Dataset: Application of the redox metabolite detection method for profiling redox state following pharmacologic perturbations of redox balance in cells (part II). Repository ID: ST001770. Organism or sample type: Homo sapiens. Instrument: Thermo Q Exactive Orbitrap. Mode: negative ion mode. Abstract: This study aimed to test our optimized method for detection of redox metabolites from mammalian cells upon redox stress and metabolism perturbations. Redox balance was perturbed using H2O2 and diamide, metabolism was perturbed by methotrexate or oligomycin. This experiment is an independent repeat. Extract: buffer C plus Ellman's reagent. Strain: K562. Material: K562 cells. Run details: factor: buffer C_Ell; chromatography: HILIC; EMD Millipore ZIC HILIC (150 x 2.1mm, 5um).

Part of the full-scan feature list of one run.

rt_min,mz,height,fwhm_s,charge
2.62,135.045,1.1e5,30,-
2.62,99.009,1.0e5,37,-
2.62,182.010,9.0e4,30,-
2.62,110.025,6.6e4,17,-
2.62,127.077,6.0e4,19,-
2.64,227.140,9.9e4,23,-
2.66,513.155,3.1e5,27,1
2.66,179.000,2.6e5,50,-
2.66,74.025,2.2e5,19,-
2.66,381.982,2.0e5,13,-
2.66,168.050,8.6e4,54,-
2.66,220.147,7.5e4,8,-
2.66,172.143,7.2e4,22,-
2.66,172.098,6.8e4,22,-
2.66,199.134,6.6e4,15,-
2.66,121.998,6.6e4,19,-
2.66,233.103,6.5e4,5,-
2.66,764.530,6.3e4,9,-
2.69,178.999,1.9e5,26,-
2.69,180.996,1.8e5,60,-
2.69,83.014,1.3e5,11,-
2.69,210.023,1.2e5,13,-
2.69,389.987,8.9e4,16,-
2.69,214.049,8.8e4,15,-
2.69,204.052,6.6e4,9,-
2.69,207.139,6.0e4,19,-
2.69,429.023,5.8e4,19,-
2.69,413.943,5.6e4,19,-
2.73,178.984,2.7e5,13,-
2.73,220.065,2.1e5,12,1
2.73,520.072,1.1e5,7,-
2.73,380.065,9.9e4,10,-
2.73,126.905,8.9e4,11,-
2.73,221.946,8.9e4,8,-
2.73,241.120,8.8e4,16,-
2.73,144.111,8.1e4,35,-
2.73,318.065,7.0e4,14,-
2.73,393.042,5.7e4,13,-
2.77,150.990,9.7e5,88,-
2.77,126.012,8.0e5,13,-
